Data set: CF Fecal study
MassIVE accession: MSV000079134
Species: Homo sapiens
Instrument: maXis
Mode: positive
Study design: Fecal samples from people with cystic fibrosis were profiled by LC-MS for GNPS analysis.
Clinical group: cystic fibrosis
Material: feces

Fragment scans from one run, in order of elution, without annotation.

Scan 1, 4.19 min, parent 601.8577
<mzs>102.0674 117.0897 124.0804 131.0692 133.0863 134.0893 144.0767 146.0936 155.0991 166.0883 175.0968 177.1122 178.1154 199.1255 219.1212 221.1382 222.1433 243.1510 254.1412 265.1641 287.1778 309.1925 353.2158 371.2307 397.2421 441.2722 485.2994 582.8539 590.8649 591.3667 593.3425 593.8431 594.3453 599.3781 599.8804 601.8573</mzs>
<intensities>18 6 20 5 100 9 8 13 18 7 8 91 5 32 4 66 6 48 5 38 15 14 12 5 8 6 5 5 11 11 22 14 4 22 24 55</intensities>

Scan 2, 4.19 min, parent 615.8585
<mzs>102.0666 124.0805 133.0860 134.0896 144.0760 155.0988 166.0891 175.0979 177.1126 178.1160 188.1035 199.1262 210.1151 221.1382 222.1439 230.1168 230.1516 232.1289 243.1514 252.1646 254.1412 265.1660 274.1786 276.1555 295.6898 298.1709 309.1913 317.7033 353.2154 397.2411 604.3639 604.8663 612.8795 613.3784 613.8804 615.8592</mzs>
<intensities>15 9 100 8 17 7 9 7 68 8 10 7 12 30 6 5 6 16 10 6 22 11 6 13 6 9 8 5 6 6 6 8 32 27 16 14</intensities>

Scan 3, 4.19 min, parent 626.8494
<mzs>102.0675 124.0806 131.0701 133.0858 144.0769 155.0999 166.0899 175.0962 177.1125 178.1132 188.1030 199.1259 210.1177 219.1213 221.1385 232.1301 243.1517 254.1417 265.1638 276.1579 287.1785 298.1668 309.1909 353.2147 397.2406 441.2727 615.3565 615.8575 616.3597 616.8597 623.3400 623.8694 624.0322 624.3717 624.8737 626.8502</mzs>
<intensities>6 6 5 43 16 6 6 5 35 3 3 10 3 3 24 4 11 6 17 3 5 3 6 4 4 4 19 18 4 4 5 100 3 61 34 71</intensities>

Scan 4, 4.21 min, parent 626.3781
<mzs>102.0670 111.0719 124.0822 133.0861 134.0885 144.0759 146.0933 155.0988 166.0903 175.0968 177.1119 178.1145 188.1036 199.1255 219.1248 221.1384 222.1425 223.1518 243.1514 265.1649 283.1735 287.1757 309.1906 353.2162 397.2426 415.2508 441.2706 485.2953 529.3229 604.3584 615.3561 615.8509 623.0320 623.8693 624.3707 624.8706</mzs>
<intensities>20 5 20 100 8 7 12 23 6 7 99 6 5 29 11 58 5 5 42 34 6 13 13 10 11 5 6 6 5 7 14 9 12 44 45 15</intensities>

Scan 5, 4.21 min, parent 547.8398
<mzs>133.0842 169.1331 183.1498 197.1267 211.1444 231.1706 232.1740 240.1579 254.1545 288.6829 302.6837 311.2051 313.6928 314.1938 314.6931 327.6898 336.2001 353.2291 362.2172 362.7187 376.2164 376.7183 382.2549 393.2226 410.2500 413.2320 432.7588 433.2560 433.7617 441.3066 475.3015 489.3004 489.8007 490.2996 538.8300 547.8408</mzs>
<intensities>2 2 7 2 3 14 2 6 2 1 2 2 10 4 2 6 2 6 9 3 8 3 1 2 2 1 10 9 2 3 2 25 14 3 3 100</intensities>

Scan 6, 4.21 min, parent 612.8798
<mzs>102.0671 111.0709 113.0579 117.0926 124.0799 131.0681 133.0858 142.0911 144.0755 146.0926 166.0890 177.1117 178.1146 188.1022 199.1237 210.1142 221.1370 230.1176 232.1315 243.1526 252.1674 254.1412 265.1637 274.1751 295.6902 296.1888 309.1935 310.1873 317.7055 339.7180 353.2199 397.2415 472.2775 569.3447 604.8640 612.8790</mzs>
<intensities>11 8 7 9 14 13 85 9 15 12 10 100 10 20 22 11 45 9 7 14 8 11 21 11 11 7 18 8 12 12 13 8 8 10 10 32</intensities>

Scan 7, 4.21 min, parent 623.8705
<mzs>102.0669 124.0809 131.0722 133.0862 134.0874 144.0768 146.0936 155.0986 168.1065 175.0975 177.1126 178.1167 188.1034 199.1270 219.1237 221.1388 243.1511 265.1657 266.1676 287.1763 309.1886 353.2186 397.2410 475.9922 477.9863 540.0067 558.0134 604.3625 612.8820 613.3767 615.3552 615.8608 621.3907 621.8944 622.0282 623.8715</mzs>
<intensities>8 9 3 36 3 3 5 7 2 3 31 3 3 12 2 24 15 11 3 8 7 5 4 2 5 6 6 2 5 6 7 4 12 12 100 19</intensities>

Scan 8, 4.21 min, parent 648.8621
<mzs>102.0664 124.0803 133.0863 134.0893 144.0770 146.0952 155.0993 166.0901 175.0964 177.1124 199.1239 210.1150 221.1396 232.1292 243.1514 254.1412 265.1653 276.1520 287.1780 298.1649 309.1879 310.1930 320.1811 353.2166 378.1438 397.2424 413.1235 637.3688 637.8685 638.3691 638.8811 645.3591 645.8839 646.3843 646.8849 648.8640</mzs>
<intensities>6 8 54 6 18 4 4 10 6 31 10 7 25 7 19 6 17 3 8 3 9 5 4 5 3 4 6 26 16 8 4 4 100 78 41 85</intensities>

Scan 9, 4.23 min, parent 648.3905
<mzs>102.0670 113.0582 117.0907 124.0800 133.0861 134.0893 144.0756 146.0942 155.0985 166.0893 168.1082 175.0962 177.1122 178.1157 188.1008 199.1244 219.1244 221.1388 222.1424 243.1509 265.1652 287.1763 309.1908 327.1996 353.2173 371.2216 397.2417 441.2695 459.2795 485.2927 529.3179 637.3704 637.8667 645.8844 646.3861 646.8828</mzs>
<intensities>27 7 6 17 100 10 6 10 14 6 6 7 84 6 6 27 6 62 6 33 38 12 26 6 13 5 8 11 5 5 8 9 10 54 36 13</intensities>

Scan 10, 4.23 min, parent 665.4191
<mzs>102.0660 117.0912 122.0635 124.0799 131.0699 133.0860 134.0883 144.0763 146.0935 155.0975 166.0911 175.0968 177.1122 178.1149 188.1028 210.1136 221.1379 254.1405 265.1691 327.6934 353.2191 362.2206 362.7152 376.2152 547.8392 548.3404 548.8392 654.3733 656.9066 657.4072 657.9072 658.4064 659.3818 659.8884 660.3859 665.4183</mzs>
<intensities>10 4 4 14 5 84 6 19 8 8 8 7 35 5 5 6 14 7 6 3 4 5 4 12 39 24 11 6 26 32 9 4 21 17 9 100</intensities>

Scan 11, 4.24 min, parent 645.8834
<mzs>102.0680 124.0809 131.0700 133.0862 134.0897 144.0773 146.0939 155.0989 175.0970 177.1123 199.1251 210.1139 221.1377 236.1255 243.0872 243.1497 244.0950 265.1658 287.1769 309.1891 327.2035 333.0641 353.2175 397.2367 415.2596 441.2685 485.2948 529.3223 626.3805 635.3920 635.8858 637.3694 643.4059 643.9059 644.0089 645.8836</mzs>
<intensities>17 18 9 100 7 13 10 20 8 77 17 5 42 7 5 38 5 30 9 11 7 23 12 7 7 5 6 6 7 6 9 6 13 20 9 32</intensities>

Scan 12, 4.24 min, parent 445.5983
<mzs>102.0679 111.0716 124.0802 133.0858 134.0890 144.0762 146.0935 155.0990 159.0981 164.1038 166.0898 168.1051 175.0990 177.1121 178.1146 188.1035 195.1165 199.1244 210.1167 219.1207 221.1391 222.1397 232.1304 239.1487 243.1514 254.1426 265.1643 287.1745 309.1907 349.1812 353.2172</mzs>
<intensities>25 3 17 100 7 7 30 45 3 5 13 12 7 98 9 7 3 36 8 3 31 3 10 3 9 5 12 3 4 3 3</intensities>

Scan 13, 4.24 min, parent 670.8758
<mzs>102.0677 117.0899 124.0801 133.0858 144.0759 146.0930 155.0993 166.0903 175.0953 177.1114 178.1167 188.1024 199.1235 221.1380 232.1286 243.1499 265.1649 276.1544 283.1749 287.1788 309.1890 353.2150 377.1433 379.1605 397.2429 398.2430 441.2689 485.2959 659.3834 659.8795 660.3869 660.8856 667.8971 668.3985 668.9034 670.8795</mzs>
<intensities>11 11 33 100 28 10 7 8 9 77 8 13 21 72 7 27 33 12 7 19 21 12 8 13 11 7 13 7 20 8 8 7 82 64 39 59</intensities>

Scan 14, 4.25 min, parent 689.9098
<mzs>102.0666 113.0596 115.0731 117.0907 124.0791 131.0702 133.0859 134.0901 144.0760 146.0907 155.0983 166.0890 175.0959 177.1124 178.1154 188.1039 199.1243 221.1378 243.1517 263.1461 265.1658 279.1349 320.1790 678.9186 679.4210 679.9235 680.4174 681.3972 681.8970 682.4003 682.8994 687.4313 687.9333 689.9102</mzs>
<intensities>13 3 7 7 8 6 68 7 26 6 5 13 4 37 3 5 5 11 3 3 4 4 3 18 18 3 3 9 12 4 3 67 43 100</intensities>

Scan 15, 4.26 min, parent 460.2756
<mzs>102.0668 111.0715 124.0800 131.0716 133.0861 134.0876 144.0767 146.0935 155.0988 164.1041 166.0900 168.1073 175.0969 177.1122 178.1128 188.1027 190.1186 199.1253 210.1170 221.1387 223.1594 229.1530 230.1521 232.1278 239.1483 243.1516 251.1503 254.1404 265.1634 266.1693 276.1522 298.1686 309.1882 353.2133 371.2260 397.2376</mzs>
<intensities>22 6 34 4 81 7 6 17 53 5 8 7 4 100 7 11 4 31 5 33 3 4 4 3 3 12 3 4 20 4 3 4 7 4 3 3</intensities>

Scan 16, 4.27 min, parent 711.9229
<mzs>102.0667 111.0725 117.0907 124.0800 133.0859 144.0769 146.0927 155.0977 159.1002 166.0895 175.0962 177.1122 178.1139 188.1024 199.1258 221.1387 243.1526 244.0957 265.1644 283.1755 287.1778 309.1909 327.1985 371.2202 375.2342 377.1451 379.1506 485.2890 692.9127 700.9298 701.4359 703.4094 703.9051 709.4456 709.9459 711.9211</mzs>
<intensities>13 5 7 12 87 23 18 14 7 15 13 55 6 6 14 20 7 5 11 11 4 6 7 5 5 8 6 6 5 7 8 9 6 51 40 100</intensities>

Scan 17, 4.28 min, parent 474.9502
<mzs>102.0671 115.0757 117.0917 124.0802 131.0703 133.0858 144.0759 146.0932 155.0989 164.1082 166.0904 168.1068 175.0965 177.1121 178.1153 179.1294 180.1020 186.1210 188.1023 190.1177 199.1232 210.1167 221.1388 232.1271 243.1523 254.1425 265.1637 266.1686 283.1735 307.1771 309.1903 310.1964 333.0644 353.2170 371.2299 415.2536</mzs>
<intensities>25 3 3 21 15 90 7 24 49 3 5 7 7 100 3 4 3 5 9 3 31 4 49 6 12 7 17 3 3 4 6 4 3 3 4 3</intensities>

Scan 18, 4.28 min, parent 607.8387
<mzs>102.0662 124.0811 133.0852 144.0735 145.0490 148.0606 169.1336 177.1116 188.1037 197.1290 199.1248 210.1143 217.1338 221.1374 233.0989 243.1494 245.1140 246.1171 265.1644 296.1991 314.1841 342.1804 365.1783 367.2708 373.1679 395.2640 425.2690 427.2684 455.2631 489.2983 492.3179 583.3235 596.8386 605.3405 605.8627 607.8373</mzs>
<intensities>4 6 19 7 26 4 8 16 5 13 9 6 5 7 4 10 100 13 7 13 4 14 4 4 5 19 5 5 4 4 5 8 7 5 10 14</intensities>

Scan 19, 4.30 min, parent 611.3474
<mzs>120.0809 124.0816 133.0862 145.0502 148.0603 169.1331 177.1120 181.0979 195.1138 197.1284 198.1320 199.1245 217.1350 221.1379 243.1506 244.1295 245.1142 246.1164 265.1602 296.1975 342.1822 355.1593 358.2130 365.1506 367.2654 373.1722 395.2663 427.2732 455.2637 456.2708 472.2885 486.2641 492.3120 555.3243 583.3237 611.3464</mzs>
<intensities>7 4 6 7 3 10 10 4 3 19 3 4 5 8 5 6 100 14 5 21 11 4 3 7 3 4 15 5 6 3 4 4 5 3 5 6</intensities>

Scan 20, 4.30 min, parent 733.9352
<mzs>124.0796 133.0858 144.0766 166.0536 169.1326 177.1126 197.1286 198.1307 199.1091 209.0899 221.1441 227.1018 242.1467 265.1216 265.1607 266.1237 296.1948 314.1814 326.1718 342.1819 376.1408 395.2656 396.2661 427.2684 455.2644 473.2057 491.2154 492.2182 492.3194 493.2226 583.3215 584.3239 619.2726 731.4600 731.9576 733.9301</mzs>
<intensities>13 41 16 33 15 25 30 7 16 7 13 23 7 43 9 9 37 7 8 19 7 42 9 6 11 6 100 16 6 7 19 7 18 35 18 31</intensities>

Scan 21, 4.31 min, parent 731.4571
<mzs>102.0690 133.0857 149.0264 166.0534 166.0900 169.1344 177.1133 197.1290 198.1293 199.1121 201.1244 227.1026 228.1054 242.1502 245.1303 265.1225 279.1351 280.1435 296.1961 297.1962 303.1700 326.1730 342.1800 367.2642 395.2635 396.2661 472.2875 491.2172 492.2192 555.3316 583.3279 584.3287 591.3014 601.2543 619.2711 731.4509</mzs>
<intensities>13 28 9 42 12 23 24 55 9 11 9 27 9 11 10 38 19 10 52 13 9 11 12 9 47 13 11 100 23 11 31 9 10 11 29 20</intensities>

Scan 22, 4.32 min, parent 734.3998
<mzs>133.0857 166.0539 166.0879 169.1331 177.1130 197.1276 198.1301 199.1122 227.1046 228.1071 265.1211 266.1272 267.1145 279.1314 296.1964 297.2019 326.1696 342.1793 367.2729 376.1534 377.1458 393.2488 395.2639 396.2718 427.2195 427.2631 455.2633 491.2159 492.2175 492.3143 493.2132 555.3223 583.3242 584.3254 619.2746 734.3961</mzs>
<intensities>14 38 7 10 13 48 9 11 31 9 42 18 7 8 60 9 25 8 9 8 25 8 57 11 8 8 9 100 29 9 9 8 25 9 11 26</intensities>

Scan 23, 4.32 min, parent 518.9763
<mzs>102.0681 113.0616 117.0913 124.0798 133.0856 134.0893 144.0771 146.0927 155.0987 164.1026 166.0899 168.1062 175.0958 177.1125 178.1146 188.1013 190.1206 199.1250 210.1162 219.1207 221.1381 222.1435 232.1299 243.1526 254.1435 265.1649 276.1547 295.6936 298.1663 301.8423 309.1885 371.2215 397.2446 441.2694 511.6520</mzs>
<intensities>23 9 4 32 95 5 14 23 41 8 12 17 7 100 7 20 4 53 12 6 64 5 14 32 9 15 7 4 8 4 10 5 7 6 5</intensities>

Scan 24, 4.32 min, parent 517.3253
<mzs>102.0665 124.0801 133.0855 144.0762 146.0923 155.0987 166.0895 168.1058 175.0956 177.1125 178.1166 188.1026 199.1250 207.1307 210.1158 218.0962 219.1204 221.1390 232.1299 243.1507 254.1417 255.1411 265.1629 276.1549 287.1781 309.1889 327.1994 335.2196 353.2151 397.2441 459.2767 481.2592 485.3047</mzs>
<intensities>30 18 84 14 30 49 24 11 8 100 7 25 49 7 16 7 6 51 21 23 15 6 21 10 6 8 6 6 7 8 11 7 6</intensities>

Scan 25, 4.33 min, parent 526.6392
<mzs>102.0677 117.0925 124.0803 133.0861 134.0901 144.0759 146.0929 155.0993 166.0898 168.1053 175.0955 177.1118 188.1032 199.1255 210.1162 219.1202 221.1383 222.1393 232.1301 243.1517 254.1424 265.1632 276.1541 279.8155 287.1721 295.6870 309.1892 327.1941 328.2026 349.1823 353.2180 481.2578 519.7970 520.6324</mzs>
<intensities>24 6 19 83 7 21 12 28 19 9 9 100 21 31 22 8 65 9 15 29 16 23 8 5 10 5 6 5 5 7 5 10 5 6</intensities>

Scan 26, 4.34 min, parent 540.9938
<mzs>102.0673 113.0580 117.0910 124.0809 133.0861 134.0881 144.0762 146.0945 155.0983 166.0900 168.1076 175.0962 177.1128 178.1165 188.1038 190.1190 199.1248 210.1160 221.1388 232.1286 243.1510 254.1424 263.1490 265.1650 276.1565 300.1929 309.1905 353.2202 354.2226 393.2097 397.2426 415.2484 503.3022 525.2896 535.2999 539.3182</mzs>
<intensities>20 7 6 17 94 12 23 19 31 32 11 9 100 7 24 10 40 20 68 14 37 20 6 34 11 6 19 10 6 12 9 7 6 6 8 6</intensities>

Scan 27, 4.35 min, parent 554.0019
<mzs>102.0687 117.0906 124.0796 133.0863 144.0765 146.0933 155.0998 161.1159 166.0889 177.1118 188.1050 199.1258 210.1148 221.1386 232.1282 243.1519 252.1627 254.1407 265.1639 276.1555 292.8433 298.1668 309.1897 324.1773 342.1861 353.2170 393.2123 479.2477 546.6735 547.3433 548.3284 548.6606 549.3281 549.9769 550.3124 554.0039</mzs>
<intensities>16 10 17 100 32 16 11 10 37 88 30 9 39 52 20 16 13 25 26 11 11 17 11 11 10 9 9 9 9 10 22 15 9 19 20 14</intensities>

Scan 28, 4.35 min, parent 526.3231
<mzs>102.0678 124.0809 131.0698 133.0861 134.0871 144.0784 146.0919 155.1007 159.0993 164.1057 166.0881 168.1068 175.0964 177.1119 178.1158 188.1035 190.1222 199.1250 210.1170 219.1208 221.1379 232.1298 243.1473 244.0975 252.1672 254.1454 257.8117 265.1622 276.1524 280.1722 326.2213 327.1981 353.2174 364.2299 437.2300 441.2747</mzs>
<intensities>16 13 11 56 7 7 24 36 6 10 29 21 6 100 9 26 11 44 15 8 53 16 12 13 8 17 11 24 8 10 7 6 11 7 8 7</intensities>

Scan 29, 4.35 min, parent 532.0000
<mzs>102.0678 111.0716 124.0817 131.0674 133.0859 134.0896 144.0754 146.0938 151.0971 155.0989 166.0873 168.1061 175.0972 177.1121 178.1163 188.1024 199.1252 210.1157 212.1386 221.1385 230.1488 232.1321 243.1504 262.1296 265.1640 276.1550 283.1773 309.1877 327.1971 339.7164 353.2172 354.2201 378.1497 415.2554 459.2842 503.3046</mzs>
<intensities>19 7 8 9 100 5 12 23 5 53 12 5 15 81 5 16 49 12 6 59 5 5 30 5 10 13 5 14 5 6 10 5 13 6 5 5</intensities>

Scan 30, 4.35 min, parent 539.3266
<mzs>102.0677 111.0729 124.0791 125.0842 131.0701 133.0855 134.0881 144.0764 146.0931 155.0993 156.0986 166.0888 168.1036 175.0973 177.1122 178.1151 188.1033 199.1245 204.0657 210.1163 221.1388 222.1425 223.1511 232.1286 243.1511 244.1544 254.1397 265.1643 270.8438 287.1736 295.6971 298.1663 309.1906 310.1971 353.2142 415.2552</mzs>
<intensities>17 6 16 6 9 94 9 25 12 34 6 14 17 11 100 6 14 29 5 11 84 9 6 23 43 6 11 27 9 9 8 7 9 6 13 7</intensities>
